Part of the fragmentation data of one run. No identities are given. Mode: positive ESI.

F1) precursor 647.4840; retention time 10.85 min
m/z 645.472  100.0%; 647.482  28.4%; 319.225  19.2%; 557.418  13.2%; 327.250  8.1%; 264.265  7.8%; 445.290  6.9%; 558.429  5.1%; 559.429  4.2%; 507.409  4.0%; 291.188  3.5%

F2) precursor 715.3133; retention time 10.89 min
m/z 547.397  100.0%; 548.397  41.6%; 573.414  12.2%; 243.162  11.2%; 713.488  10.4%; 549.401  5.7%; 712.495  5.7%; 431.315  4.9%; 173.987  4.5%

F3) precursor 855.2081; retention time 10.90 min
m/z 855.207  100.0%; 356.068  3.8%; 357.067  3.8%; 359.026  3.7%; 355.066  2.5%; 573.412  2.5%; 299.063  2.2%; 547.391  2.1%; 372.104  1.9%; 797.657  1.8%; 300.073  1.6%; 371.101  1.5%; 795.648  1.5%

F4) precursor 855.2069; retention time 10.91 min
m/z 855.208  100.0%; 355.069  6.2%; 797.663  3.4%; 356.071  3.3%; 299.061  2.9%; 285.009  2.6%; 357.066  2.5%; 295.896  2.2%; 359.027  2.0%; 300.060  2.0%; 429.094  1.8%; 360.021  1.8%; 361.038  1.7%

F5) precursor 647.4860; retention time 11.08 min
m/z 647.487  100.0%; 321.238  13.5%; 559.434  9.7%; 293.208  5.7%; 645.476  5.2%; 447.311  4.8%; 560.437  4.4%; 327.256  4.4%; 561.443  3.7%; 419.273  3.2%; 355.285  3.0%; 322.241  2.8%; 294.210  2.5%; 448.307  2.4%

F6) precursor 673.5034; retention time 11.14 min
m/z 673.500  100.0%; 549.414  23.5%; 671.485  20.9%; 184.073  7.7%; 586.453  6.8%; 585.448  5.2%; 321.236  4.5%; 550.411  4.3%; 419.276  4.2%; 319.225  4.1%; 265.176  3.6%; 355.280  3.5%

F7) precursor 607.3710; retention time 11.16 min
m/z 549.412  100.0%; 550.415  43.1%; 411.348  19.1%; 80.948  17.2%; 82.944  7.6%; 551.420  5.8%; 299.221  5.4%

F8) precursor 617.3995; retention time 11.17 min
m/z 549.411  100.0%; 550.417  49.6%; 540.006  22.9%; 477.985  14.9%; 411.348  13.2%; 475.994  9.3%; 551.416  8.9%; 355.284  7.2%; 615.580  7.2%; 349.232  5.7%; 383.318  5.6%; 393.974  5.4%; 433.328  5.1%; 558.023  5.1%

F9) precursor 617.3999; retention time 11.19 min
m/z 549.413  100.0%; 540.005  33.8%; 550.416  29.4%; 411.345  14.0%; 477.990  12.9%; 558.016  12.3%; 455.984  7.8%; 393.964  6.1%; 475.998  5.9%; 433.327  5.3%; 415.967  5.0%; 439.380  5.0%; 457.986  4.8%; 289.945  4.7%

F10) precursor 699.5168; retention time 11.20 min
m/z 699.517  100.0%; 549.411  43.1%; 697.506  11.9%; 550.422  8.9%; 611.461  7.8%; 293.209  7.2%; 319.216  6.5%; 173.077  5.3%; 419.274  4.9%; 575.424  4.2%; 411.346  4.1%; 415.245  3.9%

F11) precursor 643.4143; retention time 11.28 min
m/z 575.429  100.0%; 576.429  42.1%; 577.425  10.1%; 465.395  8.4%; 487.375  8.4%; 293.206  7.0%; 271.189  7.0%; 466.399  3.8%; 431.304  3.0%; 127.113  2.8%; 641.334  2.7%; 293.169  2.5%; 409.321  2.5%

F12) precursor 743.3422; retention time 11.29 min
m/z 575.429  100.0%; 576.431  42.3%; 173.987  11.1%; 465.396  8.4%; 577.439  6.5%; 673.506  6.0%; 462.956  4.3%; 487.381  4.0%; 576.384  3.9%; 431.307  3.8%; 293.175  3.7%; 409.328  3.7%; 87.977  3.6%; 466.404  3.6%

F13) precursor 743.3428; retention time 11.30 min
m/z 575.429  100.0%; 576.430  38.9%; 577.441  10.8%; 173.988  8.7%; 465.395  7.4%; 409.326  6.6%; 675.516  6.3%; 271.190  4.4%; 216.000  3.9%

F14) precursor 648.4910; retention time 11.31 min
m/z 648.489  100.0%; 293.206  41.5%; 355.281  27.7%; 559.435  25.9%; 577.427  17.6%; 264.269  14.7%; 419.280  13.2%; 265.178  11.3%; 321.238  11.1%; 645.462  10.3%; 537.454  9.8%; 252.269  9.0%

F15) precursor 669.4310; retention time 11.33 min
m/z 601.442  100.0%; 602.448  43.0%; 319.223  15.9%; 535.433  14.7%; 291.193  13.7%; 603.450  12.0%; 585.451  10.4%; 355.279  8.2%; 311.309  8.1%; 429.295  7.7%; 491.407  7.1%; 299.218  7.0%; 492.416  6.2%; 419.281  6.1%

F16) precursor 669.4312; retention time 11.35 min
m/z 601.443  100.0%; 602.450  46.2%; 535.430  39.3%; 291.194  25.7%; 311.295  23.0%; 585.448  18.2%; 319.222  14.0%; 417.263  12.5%; 536.443  11.9%; 297.213  9.0%; 445.295  8.9%; 491.412  8.2%

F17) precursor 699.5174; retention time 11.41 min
m/z 699.519  100.0%; 317.210  11.4%; 561.449  9.1%; 628.466  7.5%; 293.210  5.7%; 291.192  5.6%; 611.473  5.6%; 319.220  5.0%; 563.423  4.8%; 409.332  4.6%; 417.262  4.3%; 292.200  3.6%; 383.314  3.6%; 443.276  3.2%

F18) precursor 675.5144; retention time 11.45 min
m/z 675.519  100.0%; 673.499  70.2%; 321.240  13.0%; 291.191  9.1%; 293.206  7.2%; 559.432  6.1%; 383.308  5.5%; 322.239  4.8%; 531.413  4.8%; 503.371  4.3%; 417.262  4.0%

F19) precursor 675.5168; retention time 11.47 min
m/z 675.517  100.0%; 673.503  35.7%; 293.209  10.6%; 321.239  8.6%; 559.437  5.8%; 355.283  5.2%; 291.193  4.9%; 475.341  4.7%; 560.442  3.8%; 476.343  3.2%; 322.244  3.2%; 585.463  3.1%; 561.456  2.8%; 417.258  2.7%

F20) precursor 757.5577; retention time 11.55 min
m/z 689.571  100.0%; 690.573  63.6%; 757.563  13.8%; 691.577  11.8%; 589.449  7.8%; 101.071  6.3%; 411.349  6.0%; 461.360  5.5%; 184.077  5.5%; 375.244  5.3%; 590.450  4.3%; 439.385  4.0%; 433.333  3.9%

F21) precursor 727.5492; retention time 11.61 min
m/z 727.549  100.0%; 725.539  14.1%; 685.429  7.0%; 321.240  6.3%; 639.493  5.0%; 577.450  4.5%; 95.084  3.6%; 611.459  3.4%

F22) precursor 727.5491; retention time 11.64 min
m/z 727.549  100.0%; 725.529  23.5%; 577.447  18.0%; 321.242  10.7%; 685.451  10.0%; 447.308  7.7%; 578.444  6.9%; 317.208  6.2%; 319.223  5.9%; 640.505  3.4%

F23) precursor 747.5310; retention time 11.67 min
m/z 577.443  100.0%; 578.446  34.5%; 689.568  27.5%; 745.560  13.9%; 690.571  12.4%; 80.948  9.4%; 744.545  8.6%; 677.531  7.7%; 439.378  6.9%; 327.257  6.6%; 678.542  6.1%; 691.566  4.8%; 579.457  4.7%

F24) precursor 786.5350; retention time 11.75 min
m/z 124.086  100.0%; 125.082  22.7%; 123.093  20.3%; 715.582  14.2%; 551.331  12.2%; 607.384  11.4%; 663.458  6.8%; 716.576  6.3%; 184.073  4.2%; 608.407  3.7%; 495.266  3.3%; 122.094  3.1%; 126.066  3.0%; 552.338  2.8%

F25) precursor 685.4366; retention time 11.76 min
m/z 685.437  100.0%

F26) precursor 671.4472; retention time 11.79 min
m/z 603.460  100.0%; 604.464  46.7%; 605.468  11.4%; 493.428  10.6%; 293.204  10.3%; 409.332  7.4%; 299.219  5.7%; 515.412  5.7%; 431.312  4.8%

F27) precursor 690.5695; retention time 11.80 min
m/z 690.568  100.0%; 411.343  28.2%; 433.329  17.0%; 687.438  16.1%; 551.505  14.4%; 573.495  9.2%; 383.315  9.0%; 434.334  8.5%; 321.244  8.4%; 688.446  7.3%; 574.491  6.1%; 601.482  5.4%; 405.301  5.2%; 552.508  4.9%

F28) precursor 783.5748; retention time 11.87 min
m/z 715.582  100.0%; 716.586  46.0%; 717.590  16.7%; 184.076  9.1%; 433.327  8.1%; 459.345  7.1%; 780.598  5.4%; 124.085  4.5%; 577.514  4.2%; 781.573  4.2%

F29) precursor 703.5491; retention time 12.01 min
m/z 703.549  100.0%; 701.538  16.9%; 321.241  11.8%; 587.469  7.3%; 475.337  6.4%; 293.209  4.3%; 383.316  2.3%; 701.601  2.3%; 405.297  2.2%; 319.227  2.0%; 322.241  2.0%; 559.431  2.0%; 701.427  2.0%; 411.350  1.8%

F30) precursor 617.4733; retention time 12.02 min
m/z 615.581  100.0%; 617.475  92.1%; 540.009  46.6%; 615.495  31.6%; 477.990  23.1%; 558.016  20.4%; 455.989  13.3%

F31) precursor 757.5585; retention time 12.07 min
m/z 689.571  100.0%; 690.570  53.1%; 755.578  19.7%; 383.316  7.6%; 591.455  6.8%; 592.462  6.8%; 691.581  5.7%; 405.292  5.0%; 411.350  5.0%; 580.541  4.3%

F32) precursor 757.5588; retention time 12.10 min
m/z 689.570  100.0%; 690.573  58.9%; 755.580  28.4%; 691.576  18.2%; 579.541  9.7%; 411.350  8.0%; 591.458  6.4%; 639.500  5.3%; 757.557  4.3%; 405.295  4.1%; 383.316  3.9%

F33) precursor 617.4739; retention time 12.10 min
m/z 617.472  100.0%; 540.001  56.5%; 615.576  47.2%; 477.988  22.9%; 558.016  18.8%; 507.439  18.5%; 415.971  14.4%; 615.496  12.5%; 313.241  11.3%

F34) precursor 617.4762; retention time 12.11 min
m/z 617.474  100.0%; 540.005  94.8%; 615.584  83.6%; 477.987  43.2%; 455.979  26.8%; 475.998  24.1%; 558.014  23.3%; 331.957  20.8%; 415.976  20.6%; 393.962  20.1%

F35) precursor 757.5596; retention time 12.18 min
m/z 689.571  100.0%; 755.581  53.3%; 690.572  52.4%; 691.570  9.8%; 383.316  9.4%; 579.536  9.3%; 639.508  5.6%; 319.227  5.0%; 602.527  4.5%; 580.543  4.1%; 411.340  3.8%

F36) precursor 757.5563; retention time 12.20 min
m/z 689.570  100.0%; 755.579  92.2%; 690.573  52.7%; 691.577  10.6%; 319.227  8.0%; 579.531  7.1%; 405.301  6.3%; 580.544  5.0%; 692.580  5.0%; 473.323  4.6%; 601.521  4.4%; 383.317  4.0%

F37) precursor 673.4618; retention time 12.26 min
m/z 605.477  100.0%; 606.482  51.7%; 607.485  11.3%; 433.328  8.0%; 439.375  5.6%; 411.346  5.4%; 377.261  5.2%; 405.304  4.0%

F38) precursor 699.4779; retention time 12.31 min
m/z 631.492  100.0%; 632.499  37.7%; 633.498  11.0%; 437.360  7.6%; 293.209  7.5%; 327.257  6.6%; 696.517  5.1%; 311.295  5.0%

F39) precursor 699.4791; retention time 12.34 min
m/z 631.492  100.0%; 632.495  43.9%; 633.498  10.3%; 493.425  7.7%; 437.361  7.5%; 349.235  6.4%; 293.211  5.7%; 327.254  4.9%; 494.431  3.1%; 83.085  3.1%

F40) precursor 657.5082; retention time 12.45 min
m/z 657.509  100.0%; 547.468  7.1%; 569.455  5.5%; 355.281  5.3%; 591.499  4.6%; 655.604  4.6%; 409.338  4.2%; 353.268  4.1%; 375.256  3.5%; 377.268  3.4%; 548.480  3.1%; 429.298  3.0%

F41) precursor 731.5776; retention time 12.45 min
m/z 729.567  100.0%; 731.583  67.8%; 319.224  11.1%; 321.239  9.4%; 411.349  8.1%; 729.400  4.8%

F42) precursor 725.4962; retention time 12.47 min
m/z 657.509  100.0%; 658.510  41.8%; 659.518  11.2%; 685.433  8.6%; 591.494  7.8%; 658.576  4.2%; 429.297  4.1%; 409.332  3.9%; 547.477  3.7%; 407.319  3.3%

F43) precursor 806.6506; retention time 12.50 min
m/z 806.648  100.0%; 657.509  42.9%; 658.516  20.9%; 741.594  9.9%; 804.673  7.0%; 659.512  5.8%; 803.665  5.5%

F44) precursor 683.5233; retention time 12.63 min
m/z 683.526  100.0%; 405.297  14.3%; 617.512  11.6%; 383.313  7.0%; 573.485  6.5%; 427.285  6.2%; 619.493  5.1%; 595.468  4.4%; 618.526  4.0%; 574.490  3.3%; 406.311  3.0%; 596.475  2.1%; 262.227  2.1%

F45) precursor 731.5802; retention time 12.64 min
m/z 731.578  100.0%; 729.563  21.6%; 321.243  8.7%; 532.407  4.8%; 592.498  4.4%; 322.242  4.4%; 587.464  4.3%; 593.499  3.6%; 559.435  3.5%; 433.334  3.5%; 531.396  3.2%; 597.489  3.1%

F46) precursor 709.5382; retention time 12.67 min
m/z 709.538  100.0%; 405.302  7.9%; 643.531  6.4%; 599.505  6.3%; 409.327  5.7%; 621.488  5.3%; 427.279  4.7%; 431.310  4.5%; 410.334  3.8%; 600.511  3.7%; 622.487  3.6%; 428.287  2.3%

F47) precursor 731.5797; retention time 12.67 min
m/z 731.581  100.0%; 321.238  16.8%; 729.563  12.4%; 475.339  6.5%; 587.471  4.7%; 322.242  3.0%; 503.371  2.8%; 615.490  2.5%; 293.211  2.4%; 559.440  2.0%; 504.384  2.0%; 135.002  1.9%

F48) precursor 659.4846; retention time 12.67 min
m/z 591.495  100.0%; 592.499  40.5%; 657.508  14.1%; 593.499  7.3%; 657.587  4.2%

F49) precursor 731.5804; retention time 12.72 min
m/z 731.581  100.0%; 321.238  15.2%; 729.568  7.9%; 615.498  7.7%; 475.341  7.4%; 293.210  5.9%; 616.497  3.5%; 411.348  2.6%; 439.375  2.5%; 587.470  2.4%; 322.249  1.7%; 593.510  1.6%; 503.369  1.6%; 447.314  1.6%

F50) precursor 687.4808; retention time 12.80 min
m/z 619.491  100.0%; 620.496  38.1%; 685.433  29.2%; 617.510  15.0%; 355.282  8.2%; 621.504  7.0%; 509.459  6.4%; 90.979  4.9%; 618.515  4.5%

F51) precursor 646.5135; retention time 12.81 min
m/z 646.511  100.0%; 535.470  22.2%; 557.452  18.3%; 643.525  15.5%; 409.328  14.5%; 341.273  13.3%; 377.269  12.2%; 395.313  10.4%; 536.475  9.6%

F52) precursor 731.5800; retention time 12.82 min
m/z 731.582  100.0%; 321.239  17.2%; 447.308  6.5%; 643.532  5.1%; 293.207  3.9%; 729.573  3.7%; 615.498  3.4%; 411.347  3.2%; 448.314  2.1%; 322.246  2.1%; 644.530  2.0%; 475.340  1.8%; 587.463  1.5%; 616.491  1.4%

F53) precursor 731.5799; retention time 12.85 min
m/z 731.579  100.0%; 321.239  14.7%; 729.573  6.4%; 447.307  5.0%; 411.350  4.1%; 615.498  3.6%; 293.210  3.5%; 322.245  2.8%; 475.339  2.3%; 643.523  2.2%; 503.367  1.9%; 644.537  1.9%; 616.496  1.7%; 425.329  1.6%

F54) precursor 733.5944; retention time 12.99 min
m/z 731.582  100.0%; 733.596  88.0%; 321.239  12.4%; 323.255  6.9%; 447.310  5.8%; 411.344  5.7%; 643.528  3.9%; 617.509  3.4%; 293.205  3.2%; 730.578  2.7%; 322.248  2.6%; 412.348  2.5%; 85.101  2.2%; 440.380  2.0%

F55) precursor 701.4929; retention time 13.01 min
m/z 633.505  100.0%; 634.510  60.8%; 635.516  13.3%; 411.351  9.5%; 461.366  8.8%; 698.551  8.3%; 631.534  6.7%; 632.531  5.1%; 405.297  5.0%; 433.325  4.4%; 311.296  4.3%; 699.376  4.2%; 495.448  4.1%

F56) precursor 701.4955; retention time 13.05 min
m/z 633.507  100.0%; 634.509  57.4%; 635.511  10.5%; 439.372  7.6%; 461.360  4.7%; 467.403  4.2%; 489.391  4.0%; 433.348  3.5%; 411.351  3.3%; 383.329  2.9%; 545.465  2.9%; 468.410  2.6%

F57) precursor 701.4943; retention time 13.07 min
m/z 633.509  100.0%; 634.511  50.7%; 635.512  9.0%; 405.300  7.4%; 439.380  6.2%; 699.367  5.0%; 461.357  4.8%; 467.408  4.3%; 411.348  3.9%; 355.285  3.5%

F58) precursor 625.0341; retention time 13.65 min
m/z 622.029  100.0%; 623.032  17.7%; 540.006  11.3%; 477.989  4.2%; 558.016  3.9%; 475.992  2.3%; 393.969  2.1%; 455.987  1.9%; 413.975  1.6%; 541.008  1.6%; 415.974  1.6%; 331.954  1.0%

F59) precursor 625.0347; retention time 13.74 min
m/z 622.029  100.0%; 623.032  17.6%; 540.006  11.2%; 477.989  4.7%; 558.017  4.0%; 393.971  2.8%; 475.994  2.8%; 455.987  2.5%; 415.972  1.7%; 413.977  1.7%; 541.008  1.5%; 331.954  1.4%

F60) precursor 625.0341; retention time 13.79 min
m/z 622.029  100.0%; 623.032  17.4%; 540.006  12.1%; 477.989  4.6%; 558.016  4.1%; 475.993  2.8%; 393.970  2.7%; 455.988  2.0%; 413.976  1.7%; 415.973  1.7%; 541.008  1.5%; 331.953  1.3%

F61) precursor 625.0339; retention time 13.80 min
m/z 622.029  100.0%; 623.032  16.9%; 540.006  11.3%; 477.989  4.5%; 558.017  3.8%; 475.994  2.5%; 393.970  2.3%; 455.989  2.1%; 415.971  1.7%; 413.976  1.6%; 541.010  1.4%; 331.953  1.2%; 351.959  1.1%

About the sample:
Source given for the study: food metagenome
Mass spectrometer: maXis
Extract: ethanol
Material: food and beverage
Method: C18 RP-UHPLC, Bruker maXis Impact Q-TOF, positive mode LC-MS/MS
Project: Global Foodomics dataset 3500
